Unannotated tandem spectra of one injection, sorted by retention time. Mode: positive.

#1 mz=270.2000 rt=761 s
126.0918, 58
140.1069, 110
141.1078, 54
167.1176, 257
168.1030, 362
169.0855, 79
179.1205, 49
207.1485, 208
225.1591, 1000
226.1482, 150
227.1482, 51

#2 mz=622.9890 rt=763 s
162.0255, 52
183.0652, 66
184.0511, 51
186.9612, 79
209.0806, 64
237.1154, 60
266.1780, 47
287.9422, 75
289.9424, 93
290.9243, 107
291.9404, 51
309.9416, 48
311.9462, 123
313.2158, 52
329.9643, 66
331.9496, 90
333.9533, 80
351.9544, 51
373.9646, 98
393.9733, 404
413.9784, 259
415.9740, 125
416.9622, 68
455.9889, 163
457.9787, 104
475.9905, 250
477.9858, 441
478.9951, 103
490.3138, 49
540.0073, 1000
541.0068, 133
558.0208, 351
577.2693, 48
602.0173, 90
619.4769, 83
621.4324, 53

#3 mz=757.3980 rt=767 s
161.0923, 72
205.1035, 45
212.2369, 42
223.0599, 68
241.0571, 45
255.1227, 47
263.0855, 43
267.1237, 45
267.2027, 60
279.0012, 50
279.1142, 42
325.0957, 61
325.1619, 49
345.1942, 41
351.1739, 56
364.1468, 43
376.3222, 96
410.2374, 50
417.2295, 41
434.1240, 41
457.2727, 49
637.4865, 74
669.4748, 309
670.5175, 51
671.4716, 60
699.4831, 1000
700.4998, 397
701.4949, 172
702.5005, 93
757.3889, 49

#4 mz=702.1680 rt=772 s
167.0561, 158
223.0647, 446
225.0433, 187
227.0201, 54
281.0506, 167
285.0092, 221
286.0125, 73
297.0823, 96
299.0619, 559
300.0640, 160
301.0632, 146
303.0247, 96
341.0184, 96
343.0171, 58
355.0703, 1000
356.0692, 334
357.0681, 128
359.0290, 450
360.0266, 150
361.0249, 101
371.1004, 217
372.1010, 80
373.0800, 134
427.2540, 203
428.2616, 59
429.0880, 151
430.0851, 93
431.0931, 54
445.1175, 86
457.2634, 94
554.4509, 72
555.4490, 51
669.4794, 379
670.4823, 232
699.4874, 640
700.4923, 246

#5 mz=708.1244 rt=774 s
167.0559, 293
168.0578, 127
223.0636, 398
224.0618, 103
225.0479, 238
226.0517, 174
227.0410, 214
268.9930, 77
285.0094, 236
286.0087, 105
287.0103, 186
288.0073, 124
299.0633, 478
300.0600, 331
301.0579, 428
304.0175, 87
305.0111, 78
342.0180, 81
344.0195, 88
355.0694, 463
356.0690, 416
357.0680, 1000
358.0662, 427
359.0284, 194
359.0666, 198
360.0274, 307
360.0608, 113
361.0269, 479
362.0262, 171
363.0267, 77
372.0986, 112
373.0964, 122
374.1010, 110
431.0839, 284
432.0812, 89
433.0821, 80

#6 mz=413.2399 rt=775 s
119.0860, 119
121.0638, 149
123.0458, 122
123.1168, 111
163.1093, 111
165.0535, 135
172.0018, 144
179.0677, 127
181.0855, 133
189.0163, 514
189.0544, 103
191.0743, 149
193.0816, 129
197.0725, 220
197.1105, 96
199.0638, 144
199.0846, 96
209.0781, 123
217.0831, 93
219.0454, 101
239.0970, 103
242.0976, 93
250.1020, 94
292.1888, 133
301.1426, 1000
302.1396, 239
334.2073, 92
335.2648, 96
367.2689, 119
375.2673, 116
389.2211, 175
410.3797, 107
411.1582, 112
411.2059, 282

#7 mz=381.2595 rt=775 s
111.0798, 136
112.0761, 119
120.0792, 106
123.0422, 116
127.0945, 102
131.0063, 117
149.0968, 112
153.1090, 97
175.0697, 153
178.0831, 219
179.1193, 98
180.1087, 154
189.0111, 164
193.1572, 98
194.0531, 117
209.0729, 116
223.0870, 95
225.1723, 120
234.1093, 385
235.1158, 197
236.1263, 135
266.1544, 114
275.1343, 116
279.1687, 242
291.1690, 845
292.1704, 208
293.1744, 288
301.1384, 129
307.1085, 106
307.1922, 98
334.2158, 97
335.2041, 170
336.2267, 1000
337.2378, 212
362.2993, 110
379.2655, 246

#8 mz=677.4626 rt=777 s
123.0379, 40
128.0308, 124
209.0785, 42
223.0987, 41
285.1271, 51
327.2658, 44
348.2498, 132
373.2815, 51
417.2605, 61
418.2733, 43
435.2798, 1000
436.2884, 151
495.2690, 83
551.3312, 61
572.4639, 96
590.4741, 879
591.4747, 211
592.4863, 82
615.5190, 60
659.4962, 310
660.4968, 108

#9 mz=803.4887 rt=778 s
301.1415, 107
413.2660, 1000
414.2692, 233
415.2708, 50

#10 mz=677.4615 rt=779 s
125.0594, 57
128.0286, 67
251.2350, 59
252.2467, 42
308.2569, 65
309.2651, 63
348.2498, 166
417.2764, 107
435.2844, 1000
436.2882, 162
495.2651, 114
551.3242, 76
552.3277, 61
572.4641, 71
573.4598, 69
590.4747, 986
591.4758, 316
592.4854, 109
607.3914, 49
615.5004, 73
616.5067, 45
617.3480, 49
659.4927, 167
660.4955, 133
675.3304, 42
675.5302, 43

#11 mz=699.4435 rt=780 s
150.0176, 62
203.0050, 54
223.0655, 68
279.1594, 45
287.1942, 161
299.0588, 107
308.2595, 58
355.0668, 175
359.0295, 62
381.2950, 49
395.2589, 74
427.2565, 563
428.2568, 97
457.2669, 103
554.4483, 120
555.4582, 64
651.4721, 60
669.4797, 1000
670.4797, 468
671.4863, 111
697.4552, 46

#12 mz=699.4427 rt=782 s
150.0152, 47
189.0906, 44
223.0612, 41
257.0631, 43
286.2192, 84
287.1958, 242
297.0794, 41
299.0584, 197
308.2496, 43
309.2567, 43
330.2757, 56
341.0084, 44
357.0818, 42
371.1076, 47
374.2727, 43
383.2621, 67
395.2669, 54
409.2472, 96
427.2532, 341
428.2560, 77
457.2675, 189
458.2658, 47
554.4581, 50
615.5251, 55
637.4902, 84
638.4899, 58
669.3949, 71
669.4786, 1000
670.4786, 534
671.4851, 119
681.4731, 40
697.3428, 98

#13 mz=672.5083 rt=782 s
106.0499, 224
145.0631, 363
163.0701, 78
225.0445, 130
233.2269, 236
251.2385, 531
252.2392, 87
279.1192, 50
280.2655, 497
281.2732, 160
282.2407, 63
298.2768, 91
308.2564, 1000
309.2607, 193
310.2700, 67
326.2702, 513
327.2722, 61
330.2649, 84
331.2631, 78
355.0690, 97
361.0273, 62
377.2681, 55
395.2883, 579
396.2873, 131
413.3002, 489
414.3059, 94
429.0945, 63
430.0825, 70
431.3139, 83
590.4819, 86
615.5673, 55
637.5215, 142
638.5207, 84
659.4940, 79
670.4502, 315
670.9582, 220

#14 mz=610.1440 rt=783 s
114.0711, 63
117.0965, 68
149.0509, 108
163.1043, 59
167.0566, 453
168.0617, 103
169.0562, 85
211.0983, 60
222.1496, 63
239.0939, 500
240.0938, 79
241.0991, 61
255.0625, 70
266.9929, 85
268.9777, 99
277.1025, 57
281.0504, 117
285.0089, 311
286.0139, 163
299.0609, 629
300.0600, 124
303.0105, 75
344.9665, 58
355.0706, 1000
356.0712, 296
357.0652, 165
362.1887, 57
400.9872, 70
401.0113, 71
415.0320, 221
416.0331, 70
418.9937, 300
419.9958, 96
420.9964, 139
422.0070, 79
489.0510, 65

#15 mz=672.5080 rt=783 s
106.0522, 135
135.1153, 59
145.0620, 281
149.1339, 66
163.0751, 156
163.1468, 106
193.1973, 52
233.2332, 147
239.0953, 44
251.2372, 240
252.2415, 114
280.2638, 659
281.2668, 251
298.2726, 102
308.2578, 1000
309.2599, 150
326.2707, 338
327.2632, 46
330.2568, 70
360.0291, 78
395.2929, 543
396.2929, 107
397.2980, 49
413.3031, 398
414.3027, 86
435.2775, 42
637.5112, 152
655.5193, 75
670.4536, 308
670.9535, 197

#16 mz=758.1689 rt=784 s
102.1259, 67
147.0660, 44
167.0560, 369
168.0574, 84
221.0835, 106
225.0423, 465
226.0432, 66
239.0930, 331
240.0920, 103
281.0509, 187
282.0523, 61
291.2255, 47
299.0641, 1000
300.0598, 166
341.0183, 122
344.9783, 142
355.0706, 193
356.0725, 85
359.0302, 279
360.0302, 229
361.0234, 67
415.0400, 267
416.0376, 114
417.0353, 125
427.2578, 63
429.0913, 91
431.0882, 103
503.1076, 180
504.1056, 74
669.4805, 222
670.4786, 73
670.5408, 48
671.4819, 50
673.5002, 46
699.4868, 815
700.4999, 317

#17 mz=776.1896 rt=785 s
137.0543, 50
167.0603, 52
169.0570, 54
223.0619, 76
225.0465, 147
229.0325, 58
259.1182, 66
281.0534, 155
283.0352, 58
285.0067, 289
286.0122, 113
287.0007, 55
297.0892, 53
299.0620, 525
299.1106, 82
300.0674, 115
303.0242, 83
315.1092, 84
355.0716, 1000
355.2564, 66
356.0714, 630
357.0702, 298
359.0280, 362
360.0277, 276
361.0239, 82
371.1041, 212
372.0967, 113
373.0860, 120
374.0790, 60
375.0829, 72
392.1711, 51
415.0573, 57
429.0923, 155
430.0833, 157
432.1112, 58
773.5703, 86

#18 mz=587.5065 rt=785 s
131.0068, 388
157.1145, 450
187.1435, 636
189.0220, 392
191.1804, 469
219.1003, 321
237.1097, 321
252.0764, 412
278.2950, 397
279.1132, 407
283.1026, 340
283.2793, 373
297.1556, 383
313.1414, 435
375.3227, 416
384.1881, 321
437.2345, 373
447.4632, 517
459.2313, 349
471.0561, 373
474.4077, 703
485.1724, 359
492.2133, 440
517.5035, 354
527.4349, 416
531.1788, 440
549.4048, 335
585.3842, 392
585.4583, 881
585.4791, 1000
585.5320, 435

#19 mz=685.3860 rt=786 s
123.0801, 369
129.0176, 505
131.0347, 500
154.0944, 505
157.1252, 388
175.0397, 542
181.0511, 355
192.1108, 519
219.0574, 439
225.0710, 421
230.9844, 360
237.1068, 1000
239.0967, 393
240.0125, 355
277.0785, 360
279.1913, 449
280.2736, 374
309.2660, 407
323.1568, 388
339.1439, 477
342.0053, 383
342.9856, 439
355.0706, 776
413.2518, 407
447.3075, 369
463.3331, 435
501.4534, 355
514.0631, 379
563.2642, 355
567.1960, 411
593.2639, 430
597.3889, 393
621.3920, 397
626.4205, 523
682.2799, 579
683.4324, 486

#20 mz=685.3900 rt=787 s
145.0655, 586
157.1222, 529
177.1625, 550
191.0685, 672
193.1303, 529
221.1840, 522
225.0536, 657
239.0954, 529
245.0592, 564
251.2354, 579
253.1804, 693
267.1166, 729
277.1342, 571
279.1235, 536
281.2736, 571
309.1375, 636
309.1736, 564
312.0031, 650
330.2469, 643
339.1686, 550
359.0453, 951
381.1472, 593
385.2969, 550
397.1953, 564
413.3040, 693
425.2159, 1000
441.1961, 550
481.3548, 571
511.1713, 664
527.2730, 622
611.4140, 586
617.5037, 543
629.4582, 664
655.4411, 843
682.2979, 679
683.4090, 750

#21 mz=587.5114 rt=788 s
116.0544, 314
119.0841, 335
123.0425, 437
145.0333, 327
187.0358, 453
197.0800, 392
209.0812, 535
211.1634, 290
213.0156, 290
227.0367, 273
251.0818, 371
253.1426, 363
265.1568, 310
267.1230, 335
276.1994, 273
309.2313, 339
321.1978, 404
322.8124, 306
329.1698, 404
351.2166, 425
382.9084, 282
437.2145, 392
486.3515, 359
487.3969, 355
489.2796, 273
489.3983, 294
512.1890, 282
531.3658, 465
551.3441, 363
572.3757, 310
585.4413, 482
585.4971, 1000

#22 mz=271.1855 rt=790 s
98.0575, 111
126.0931, 104
140.1070, 213
141.0881, 58
167.1180, 225
168.1008, 392
169.0850, 95
169.1050, 82
207.1493, 259
208.1530, 62
225.1602, 1000
226.1479, 201
227.1486, 64

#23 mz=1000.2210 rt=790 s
149.0431, 43
167.0535, 63
223.0639, 210
225.0425, 47
281.0484, 106
285.0069, 131
297.0796, 102
299.0615, 272
300.0589, 80
301.0605, 121
302.0553, 47
341.0143, 65
355.0707, 1000
356.0689, 314
357.0636, 125
358.0703, 61
359.0292, 368
360.0296, 124
361.0249, 74
371.1009, 565
372.0986, 185
373.0871, 205
415.0362, 77
416.0336, 44
429.0875, 394
430.0879, 123
431.0887, 56
432.0873, 65
445.1175, 171
446.1183, 63
447.1151, 48
448.1152, 53
503.1050, 44
504.1041, 58

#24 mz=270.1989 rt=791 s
98.0595, 103
126.0913, 144
140.1063, 222
141.1061, 54
167.1199, 179
168.1018, 465
169.0912, 111
179.1198, 61
180.1208, 46
207.1467, 269
224.1314, 44
225.1586, 1000
226.1618, 201
227.1503, 115

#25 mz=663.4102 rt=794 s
117.0915, 82
123.0443, 44
146.0965, 53
179.1061, 48
194.0865, 101
209.0735, 52
214.0506, 46
282.2878, 47
327.1575, 42
383.1447, 44
401.0317, 42
405.2919, 49
439.2071, 237
440.2108, 78
468.2910, 51
495.2643, 1000
496.2731, 221
497.2722, 61
501.2584, 41
518.2571, 41
551.3241, 373
552.3283, 213
553.3328, 87
563.3642, 48
607.3907, 334
608.3816, 105
609.4074, 86
661.4333, 46
661.4903, 195

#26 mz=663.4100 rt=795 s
117.0922, 61
285.1320, 40
421.2594, 62
439.2057, 256
440.2041, 97
441.2056, 71
495.2694, 1000
496.2733, 207
497.2652, 108
551.3240, 623
552.3307, 172
576.4622, 51
607.3869, 219
608.3804, 53
617.3560, 55
661.4857, 133

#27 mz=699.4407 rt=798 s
125.1310, 51
133.8467, 50
145.0835, 48
150.0133, 60
175.1341, 72
185.1018, 49
186.1207, 66
190.9452, 54
209.0793, 99
211.1000, 53
253.0058, 58
280.0950, 48
286.2119, 61
287.1932, 116
311.2831, 64
347.2383, 72
355.0679, 99
356.0777, 64
395.2795, 106
396.2709, 90
409.2475, 66
415.1928, 49
427.2572, 398
428.2545, 146
429.0965, 60
445.0575, 51
457.2666, 201
458.2747, 63
554.4496, 126
612.4462, 56
637.4992, 82
638.4908, 66
669.4758, 1000
670.4846, 482
671.4868, 118
697.3425, 80

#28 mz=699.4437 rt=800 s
176.0779, 52
201.0292, 46
202.9994, 43
223.0656, 68
240.1059, 44
256.1635, 50
280.2625, 66
285.0155, 89
287.1963, 234
288.1979, 44
289.1296, 43
299.0631, 59
355.0757, 124
359.0266, 61
373.2921, 61
374.2779, 42
375.2410, 42
395.2917, 68
396.2918, 50
409.2551, 42
427.2554, 461
428.2588, 131
429.2908, 56
457.2585, 77
458.2673, 73
554.4608, 77
556.4550, 62
573.0182, 48
615.5040, 44
637.4915, 81
642.4632, 51
669.4760, 1000
670.4794, 342
671.4732, 76
685.4405, 49
697.3347, 85

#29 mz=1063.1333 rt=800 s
167.0518, 98
221.0838, 52
239.1013, 66
253.0982, 51
256.9990, 60
285.0041, 53
294.2174, 59
305.0480, 67
355.0813, 74
356.0690, 80
357.0678, 67
359.0200, 64
359.0683, 68
361.0305, 55
371.1009, 90
375.0883, 62
441.2151, 45
476.0188, 60
507.0918, 67
508.0931, 58
541.1248, 94
543.1223, 70
551.0130, 78
563.0587, 51
579.1082, 75
625.0371, 106
772.0945, 53
862.9622, 45
1003.2394, 1000
1004.2451, 956
1005.2370, 767
1005.5490, 90
1006.2422, 755
1007.2471, 296
1008.2446, 70
1061.1807, 67

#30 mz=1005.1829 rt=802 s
223.0656, 255
224.0658, 101
225.0416, 99
239.0962, 140
281.0504, 104
285.0083, 187
286.0079, 121
287.0058, 89
299.0646, 423
300.0635, 257
301.0596, 328
302.0557, 150
341.0173, 89
355.0686, 783
356.0704, 826
357.0666, 1000
358.0652, 329
359.0284, 549
359.0673, 243
360.0296, 196
361.0273, 359
362.0255, 156
371.1003, 391
372.1027, 234
373.0936, 447
374.0859, 150
375.0782, 113
429.0886, 307
430.0890, 314
431.0858, 384
432.0832, 121
433.0829, 146
445.1226, 155
446.1214, 160
447.1182, 113
1003.2389, 588

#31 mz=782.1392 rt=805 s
167.0571, 261
223.0665, 405
225.0425, 500
227.0506, 160
266.9998, 103
281.0526, 103
282.0543, 215
285.0131, 319
286.0080, 130
287.0113, 263
299.0615, 789
300.0617, 563
301.0594, 588
302.0609, 225
303.0253, 119
305.0247, 123
343.0094, 125
355.0714, 1000
356.0679, 883
357.0672, 927
358.0682, 408
359.0312, 511
359.0685, 135
360.0275, 635
361.0216, 386
362.0262, 306
372.1013, 187
373.0901, 438
374.0961, 315
375.0844, 134
430.0850, 131
431.0804, 403
432.0868, 264
446.1174, 103
447.1264, 155
505.0959, 119

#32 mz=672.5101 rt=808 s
99.0833, 80
106.0501, 155
121.1010, 165
135.1192, 131
139.1526, 70
145.0633, 83
163.0685, 185
177.1608, 77
179.0721, 77
187.0725, 67
195.1004, 120
197.0780, 133
233.2251, 243
234.2220, 71
238.2120, 80
241.0955, 74
249.1575, 94
251.2383, 385
254.2549, 87
256.1805, 70
280.2649, 314
293.9539, 77
301.2967, 70
308.2577, 1000
309.2589, 175
326.2699, 331
330.2634, 178
331.2625, 79
395.2943, 252
413.3054, 200
414.3017, 132
431.3141, 80
525.3613, 72
557.2926, 96
637.5121, 81
669.9226, 72

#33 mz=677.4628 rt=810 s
101.0827, 75
115.0879, 71
119.0121, 72
128.0318, 232
131.0106, 83
178.1002, 66
337.3588, 67
348.2613, 209
417.2792, 96
435.2803, 1000
436.2851, 330
437.2857, 84
439.1925, 109
495.2637, 168
503.2989, 65
528.4911, 77
551.3360, 110
552.3457, 77
558.4114, 80
572.4662, 93
573.4630, 102
590.4801, 665
591.4756, 289
592.4857, 119
607.3794, 109
607.4212, 81
608.3925, 84
615.5536, 137
615.5947, 103
619.5042, 206
620.5111, 75
659.5029, 289
660.4969, 145
663.4602, 109
674.5151, 73
675.3920, 64

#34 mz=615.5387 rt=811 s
123.0492, 681
133.0930, 544
136.1250, 319
163.0699, 352
165.0828, 474
168.0544, 347
194.0717, 338
196.1018, 774
197.0839, 347
203.1905, 376
223.0971, 319
239.0975, 596
242.1451, 314
247.2095, 394
251.0917, 418
252.1208, 333
281.3021, 465
284.9964, 314
286.0573, 324
310.3081, 469
355.1454, 404
357.0655, 1000
373.0506, 347
413.1749, 404
464.4224, 343
531.4606, 324
555.2570, 333
560.2339, 380
613.3165, 380
613.3962, 469
613.5120, 746

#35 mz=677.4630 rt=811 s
107.0119, 92
128.0302, 87
169.0866, 134
173.0796, 83
181.0811, 71
237.1205, 82
279.1662, 126
281.2661, 102
293.1992, 81
313.1718, 75
330.1708, 90
348.2418, 78
349.2595, 113
435.2873, 605
436.2876, 232
437.2899, 84
439.2069, 116
445.1993, 80
469.0457, 72
495.2720, 158
496.2766, 192
518.4039, 79
544.4764, 109
551.3352, 134
572.4615, 175
590.4802, 1000
591.4766, 296
592.4779, 218
607.3962, 132
619.5021, 164
659.4951, 290
660.4883, 160
663.4548, 134
675.4734, 118
675.5250, 81
675.9536, 118

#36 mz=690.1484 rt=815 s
149.0452, 94
167.0563, 387
168.0568, 120
169.0535, 114
225.0445, 272
226.0444, 181
227.0419, 311
239.0946, 389
240.0957, 302
241.0935, 358
285.0110, 134
287.0093, 150
299.0638, 174
300.0629, 153
301.0607, 225
302.0605, 92
342.0181, 116
343.0197, 119
344.0158, 106
355.0688, 206
356.0721, 262
357.0687, 422
358.0685, 242
359.0286, 475
359.0629, 126
360.0303, 612
361.0262, 1000
362.0282, 555
363.0237, 258
420.9903, 126
421.9969, 112
429.0898, 140
430.0883, 246
431.0862, 544
432.0866, 463
433.0865, 201

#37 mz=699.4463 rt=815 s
137.0968, 70
175.0486, 76
217.1050, 79
253.1035, 68
266.9868, 87
273.0624, 85
286.2211, 182
287.1961, 369
296.1575, 69
299.0666, 69
308.2605, 76
311.3213, 87
313.1265, 70
355.1832, 70
359.0223, 73
360.0225, 103
363.3167, 69
379.1452, 99
409.2332, 73
421.2193, 71
427.2489, 395
430.2606, 78
445.2769, 90
458.2665, 133
501.2753, 81
540.3922, 73
561.2360, 91
612.3666, 69
615.4977, 129
637.5044, 81
669.4070, 69
669.4783, 1000
670.4891, 614
671.4805, 188
697.0135, 90
697.3518, 86

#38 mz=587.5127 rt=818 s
125.0696, 453
146.1126, 607
205.0828, 518
243.0602, 429
267.1166, 887
270.2219, 613
274.2115, 470
291.1488, 720
293.1728, 536
297.1268, 1000
353.1471, 518
411.2220, 423
527.4052, 577
529.4574, 399
585.4219, 560
585.4812, 786
585.5515, 625

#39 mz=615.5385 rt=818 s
102.1378, 511
115.0774, 590
120.9368, 449
121.0987, 489
136.1194, 607
137.0602, 376
153.0598, 500
193.0807, 494
247.1044, 449
253.1187, 399
255.2443, 444
266.1753, 1000
266.9756, 511
268.9984, 376
270.9752, 421
287.0291, 489
300.0613, 601
301.0588, 663
311.1116, 494
317.1705, 472
321.2393, 382
355.0675, 562
355.1354, 404
357.0713, 820
358.0653, 433
376.4131, 523
379.1674, 455
380.2893, 404
385.1767, 421
413.2708, 444
436.9713, 438
447.3795, 573
557.4764, 567
559.3286, 567
612.4559, 915
613.5126, 927

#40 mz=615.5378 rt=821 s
167.0518, 573
189.1165, 551
207.0973, 706
228.1983, 573
238.1092, 529
239.0859, 742
255.1216, 838
264.0545, 647
266.1653, 706
283.1149, 698
284.0309, 713
290.1567, 640
300.0652, 949
303.0103, 706
307.2231, 764
310.1746, 625
323.1864, 492
331.1948, 640
355.0677, 809
356.0829, 750
357.0763, 1000
358.0644, 588
459.2208, 683
558.4825, 610
559.5043, 728
599.3475, 522
613.3585, 874
613.5021, 911

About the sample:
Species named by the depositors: Colostethus panamansis
Instrument: maXis
Run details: medium: R2A broth; setting: dorsal skin; extract: ethyl acetate
Study: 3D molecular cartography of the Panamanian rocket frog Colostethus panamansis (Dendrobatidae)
